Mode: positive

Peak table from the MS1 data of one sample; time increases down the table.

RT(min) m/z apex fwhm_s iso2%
5.44 414.322 3.8e3 2 -
5.44 73.531 3.1e3 99 -
5.45 482.323 3.5e3 3 -
5.45 238.109 1.7e4 3 -
5.45 325.138 7.2e3 3 -
5.45 159.076 6.0e3 3 -
5.45 307.128 5.8e3 3 -
5.45 268.261 2.8e3 3 -
5.46 229.139 2.9e3 3 -
5.46 492.309 3.2e3 3 -
5.47 282.907 4.0e3 4 -
5.47 301.133 3.0e3 1 -
5.48 288.200 1.1e4 3 -
5.48 82.015 3.7e3 24 -
5.49 337.233 4.2e3 4 -
5.50 293.209 8.9e3 5 -
5.50 229.142 2.7e3 3 -
5.50 468.309 9.4e3 3 -
5.50 395.325 6.6e3 3 -
5.51 226.148 3.6e3 3 -
5.51 253.633 2.9e3 3 -
5.51 435.317 2.4e3 3 -
5.51 88.954 1.5e4 3 -
5.51 316.055 1.1e4 2 -
5.51 273.955 7.2e3 26 -
5.51 280.098 6.5e3 1 -
5.51 151.035 6.0e3 259 -
5.51 192.943 3.3e3 2 -
5.51 77.038 3.2e3 1 -
5.51 361.869 2.4e3 2 -
5.52 457.229 4.6e3 3 -
5.52 311.148 2.4e3 3 -
5.52 539.211 1.5e4 3 -
5.52 310.235 3.0e3 3 -
5.54 216.950 3.0e3 122 -
5.54 531.268 3.6e3 3 -
5.55 217.104 2.8e3 7 -
5.55 272.203 8.3e3 2 -
5.55 358.297 3.7e3 3 -
5.56 256.168 3.6e3 3 -
5.57 231.907 5.3e3 21 -
5.57 245.914 2.5e3 3 -
5.57 288.197 1.5e4 3 -
5.57 261.110 2.9e3 25 -
5.61 440.335 6.7e3 3 -
5.61 455.383 1.4e4 3 -
5.61 229.139 2.9e3 9 -
5.61 247.894 2.4e3 2 -
5.62 382.317 8.6e3 3 -
5.62 175.132 6.2e3 3 -
5.62 375.214 3.2e3 3 -
5.62 569.252 2.6e3 3 -
5.63 490.290 1.2e4 3 -
5.63 552.262 8.4e3 3 -
5.63 321.130 5.1e3 3 -
5.63 295.608 4.5e3 3 -
5.63 606.553 2.4e3 22 -
5.63 253.633 2.0e4 3 -
5.63 149.060 3.1e3 2 -
5.64 254.131 4.6e3 3 -
5.64 264.268 3.5e3 3 -
5.64 357.276 4.3e3 3 -
5.64 437.188 3.2e3 2 -
5.64 346.309 2.4e3 3 -
5.65 270.316 6.7e3 3 -
5.65 263.198 3.0e3 3 -
5.65 282.277 5.6e3 3 -
5.67 217.107 2.9e3 4 -
5.67 500.274 2.6e3 3 -
5.68 518.325 4.8e3 3 -
5.68 384.295 3.6e3 3 -
5.69 494.323 1.7e4 3 -
5.69 229.142 2.8e3 6 -
5.69 389.253 2.7e3 3 -
5.69 542.324 8.0e3 3 -
5.69 350.255 6.1e3 5 -
5.69 290.639 2.5e3 3 -
5.70 446.310 3.0e3 3 -
5.71 272.933 8.6e3 40 -
5.71 257.979 3.5e3 7 -
5.71 241.175 2.9e3 3 -
5.72 257.975 3.5e3 6 -
5.72 149.081 2.7e3 4 -
5.72 229.272 3.4e3 3 -
5.73 603.535 2.9e3 22 -
5.75 149.059 5.6e3 3 -
5.75 267.286 4.9e3 3 -
5.75 264.268 3.6e3 3 -
5.75 300.288 2.1e4 3 -
5.75 322.269 5.8e3 3 -
5.75 252.266 3.8e3 3 -
5.76 252.269 4.6e3 3 -
5.77 454.327 3.7e3 3 -
5.77 445.340 3.5e3 4 -
5.77 393.260 2.8e3 3 -
5.77 437.195 2.6e3 4 -
5.77 790.556 3.2e3 90 -
5.78 452.278 2.1e4 3 -
5.78 761.586 2.9e3 58 -
5.78 245.615 2.3e3 2 -
5.79 474.256 2.4e3 3 -
5.80 258.650 2.9e3 4 -
5.80 275.644 2.8e3 4 -
5.81 516.306 1.8e4 4 -
5.81 578.276 1.0e4 4 7
5.81 308.614 5.5e3 4 -
5.81 494.552 3.7e3 2 -
5.81 300.625 2.4e3 3 -
5.81 595.264 3.3e3 4 -
5.81 125.083 2.6e3 7 -
5.82 247.891 2.3e3 2 -
5.82 242.282 9.0e3 3 -
5.83 354.286 3.3e3 7 -
5.83 255.193 1.6e4 3 -
5.83 482.325 4.1e3 3 -
5.84 522.283 2.8e3 4 -
5.84 82.015 3.7e3 12 -
5.84 394.293 3.3e3 3 -
5.84 659.248 3.1e3 3 -
5.84 217.107 2.9e3 3 -
5.84 446.325 2.5e3 3 -
5.85 361.272 5.9e3 6 -
5.85 498.352 5.5e3 3 -
5.85 277.236 5.0e3 3 -
5.85 359.237 2.4e3 7 -
5.85 258.278 9.5e3 4 -
5.86 387.271 3.4e3 3 -
5.86 321.262 1.4e4 3 -
5.86 325.197 2.5e3 3 -
5.87 527.131 1.0e4 3 12
5.87 511.159 1.6e4 3 5
5.88 256.299 5.0e3 3 -
5.88 478.290 1.1e4 3 -
5.88 301.076 5.1e3 26 -
5.89 437.194 2.8e3 9 -
5.90 422.325 4.1e3 3 -
5.90 302.305 1.5e4 3 -
5.91 502.292 8.0e3 3 -
5.91 568.336 4.2e3 3 -
5.91 437.188 2.8e3 6 -
5.91 542.319 1.7e4 2 -
5.91 604.292 8.7e3 3 -
5.91 321.623 5.2e3 3 -
5.91 271.656 3.9e3 3 -
5.91 621.283 3.0e3 3 -
5.91 319.194 2.6e3 3 -
5.91 603.539 2.5e3 3 -
5.92 415.353 2.0e4 3 -
5.92 240.102 2.6e3 3 -
5.93 291.646 6.5e3 3 -
5.93 169.045 4.0e3 27 -
5.93 282.907 3.7e3 2 -
5.93 167.548 2.9e3 90 -
5.93 566.326 2.6e3 3 -
5.94 125.086 2.5e3 9 -
5.95 257.975 3.1e3 3 -
5.96 579.290 4.9e3 3 -
5.96 635.251 4.3e3 3 -
5.96 619.283 3.0e3 3 -
5.96 229.142 2.9e3 3 -
5.96 118.121 1.4e4 29 -
5.96 442.352 1.3e4 3 -
5.96 483.324 1.3e4 3 -
5.96 260.638 9.1e3 3 -
5.96 504.305 5.3e3 5 -
5.96 570.282 4.1e3 3 -
5.96 566.274 3.1e3 3 -
5.97 603.532 2.8e3 19 -
5.97 603.291 1.7e4 3 -
5.97 526.292 1.1e4 3 7
5.97 659.251 1.0e4 3 6
5.97 643.278 7.3e3 4 -
5.97 330.128 5.0e3 3 -
5.97 621.301 2.8e3 3 -
5.97 125.083 2.5e3 4 -
5.98 255.942 1.3e4 3 -
5.98 522.281 1.5e4 3 -
5.99 303.646 9.7e3 3 -
5.99 302.213 3.0e3 4 -
5.99 125.087 2.3e3 5 -
5.99 546.280 4.9e3 3 -
6.00 473.196 1.1e4 3 -
6.00 500.272 1.0e4 3 -
6.00 258.623 9.8e3 3 -
6.00 516.241 9.6e3 3 -
6.00 337.272 7.4e3 4 -
6.00 590.320 5.0e3 4 -
6.00 479.187 4.9e3 3 -
6.00 460.279 4.9e3 2 -
6.00 524.277 4.2e3 2 -
6.00 497.197 3.5e3 3 -
6.00 455.185 3.4e3 4 -
6.00 540.239 2.9e3 1 -
6.01 398.529 3.6e3 2 -
6.01 318.879 9.2e3 3 -
6.01 316.055 8.8e3 1 -
6.01 319.197 5.1e3 3 -
6.02 420.308 4.0e3 4 -
6.02 258.130 2.9e3 4 -
6.02 539.312 1.6e4 2 -
